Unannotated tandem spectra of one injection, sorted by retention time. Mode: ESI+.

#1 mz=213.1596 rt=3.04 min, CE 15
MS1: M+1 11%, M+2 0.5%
96.9607:37
99.9610:76
125.0892:46
127.9799:48
130.0651:100
140.9622:35
155.1048:45
156.0785:33
156.9694:36
159.1153:41
168.0680:83
169.0739:30
181.0835:41
183.1180:33
191.1094:41
196.0804:37

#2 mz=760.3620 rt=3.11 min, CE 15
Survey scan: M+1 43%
86.0930:55
86.0976:100
120.0810:55
129.1027:39
143.1190:44
154.1568:31
184.0738:33
184.1136:39
207.0692:33
224.0686:42
230.0827:53
270.1481:45
271.0646:49
314.1318:32
348.1187:31
374.1523:41
454.2298:48
461.2294:33
512.1635:33
521.7083:33
528.2616:61
529.2913:40
570.6315:62
623.2449:32
670.3749:31
682.4047:35
711.8579:30
760.3526:32

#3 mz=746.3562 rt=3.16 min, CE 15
86.0951:43
86.0985:40
170.0487:49
185.0940:42
186.0741:69
200.9417:58
217.0804:42
243.1342:51
255.0958:53
284.1257:43
301.1223:41
348.3008:41
366.1618:40
455.1967:57
458.1487:42
487.2267:74
502.1986:51
519.2474:39
597.2845:56
598.9646:42
605.4864:45
634.8311:42
635.2771:43
673.8219:47
692.7269:56
695.8961:39
722.5856:100
738.8014:43

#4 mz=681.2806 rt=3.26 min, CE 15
102.0540:45
120.0819:88
178.0494:40
184.0402:43
186.0909:54
197.1297:47
208.0846:46
213.0925:48
221.0780:46
227.0517:44
285.1570:65
341.3043:73
353.0826:43
354.4152:40
367.2052:79
441.7186:50
503.6967:70
509.9895:43
514.6901:100
517.7166:63
545.2258:53
562.1957:86
572.7239:61
599.2361:64
619.3160:58
625.3839:48
652.2756:100
673.2936:53

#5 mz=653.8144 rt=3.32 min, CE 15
70.0643:85
72.0804:60
84.0808:41
86.0952:53
104.0521:44
110.0685:44
119.0443:37
129.1023:46
136.0758:100
180.1763:49
191.0876:44
197.1272:74
242.1470:37
280.0226:58
286.1375:45
318.0575:42
324.1302:41
330.1847:41
364.3212:37
366.1564:55
403.2534:35
431.7580:70
499.3309:38
510.2470:36
553.7907:56
557.7332:40
596.2823:40
601.8240:40

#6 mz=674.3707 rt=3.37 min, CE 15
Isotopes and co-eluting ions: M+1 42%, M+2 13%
84.0428:54
119.0494:70
146.0624:54
169.0583:74
171.0764:84
183.1130:54
187.1113:59
226.1201:73
229.1201:59
314.1031:100
398.2051:68
412.8788:78
423.2002:68
423.2200:68
449.6842:78
461.3080:68
481.2522:54
528.2985:99
533.2786:55
536.3019:59
543.2731:58
616.2875:99
620.9503:56
637.2582:65
637.3058:60
642.4774:89
656.2894:68
657.3483:55

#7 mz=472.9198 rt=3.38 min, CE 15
88.0392:97
110.0742:97
136.0623:58
149.0746:51
150.0673:46
181.1349:69
183.1490:100
187.1437:63
195.0842:66
198.9683:65
207.0297:55
208.0092:49
208.1069:46
217.0215:65
237.0843:91
242.0598:63
273.2101:66
299.1006:95
329.7892:62
356.1000:72
385.1069:48
386.0311:54
389.0456:68
391.1760:83
450.2594:83
451.1164:68
454.1943:92
464.2290:62

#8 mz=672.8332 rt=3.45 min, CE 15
70.0657:72
74.0593:49
110.0700:66
184.0957:36
187.1418:46
201.1238:41
223.1535:35
226.0844:37
229.0799:38
252.0457:71
252.1241:36
258.2018:70
278.9936:54
356.1473:42
357.1811:87
363.9346:56
398.0961:41
400.1742:100
417.1342:76
434.0583:54
478.9459:35
497.2288:39
499.2307:40
591.7094:40
601.8066:38
603.7582:38
651.7535:44
656.3204:37

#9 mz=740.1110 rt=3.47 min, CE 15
106.0503:40
147.1173:49
149.0673:80
159.0930:57
211.1443:40
225.1245:75
250.1202:42
263.1527:41
299.1709:44
302.1536:74
341.3028:42
384.1795:40
433.1259:41
500.2732:46
507.2256:42
557.3889:63
580.6251:59
603.7615:42
622.7411:52
624.3165:44
625.2744:48
632.1211:43
698.8016:41
706.3453:43
707.1515:62
725.2439:49
727.3380:83
731.3582:100

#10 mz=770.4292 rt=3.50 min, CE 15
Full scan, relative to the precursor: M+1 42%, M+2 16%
61.0596:13
70.0645:43
128.8523:14
199.1078:39
227.0979:15
227.1040:71
231.1675:12
270.2657:12
345.1135:13
356.1420:28
356.1479:73
455.2162:20
456.2166:14
542.2772:15
569.3011:15
573.6185:17
586.3001:26
586.3126:100
587.3162:33
590.2609:13
607.2673:14
639.3373:48
687.0265:16
694.0765:16
710.3067:16
739.2748:15
763.2783:12
770.4232:38

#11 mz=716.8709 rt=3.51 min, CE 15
84.0446:58
86.0963:100
116.0737:39
129.1018:42
184.1087:42
199.0718:39
215.1380:40
229.1533:53
310.0710:70
357.6904:53
413.2473:44
428.1894:46
429.4645:55
436.1611:51
461.2830:40
479.8193:46
488.2430:69
493.2006:39
550.0480:40
552.8453:42
573.2565:53
587.4312:44
618.3242:53
633.0310:46
671.2577:42
705.2875:53
707.8607:46
712.9874:42

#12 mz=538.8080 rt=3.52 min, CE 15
72.0797:47
86.0957:100
120.0810:39
131.0900:63
136.0776:44
137.0769:41
201.1313:38
211.1064:52
223.1057:37
246.0984:61
249.1586:45
263.1419:71
304.1225:41
310.2143:39
324.1882:85
331.1957:45
340.1811:62
365.0557:38
402.1746:48
431.4847:42
443.2456:38
461.2766:40
467.2068:64
483.7336:39
501.1900:49
517.8344:47
530.7078:70
533.6034:62

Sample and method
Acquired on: Waters SYNAPT G2-S
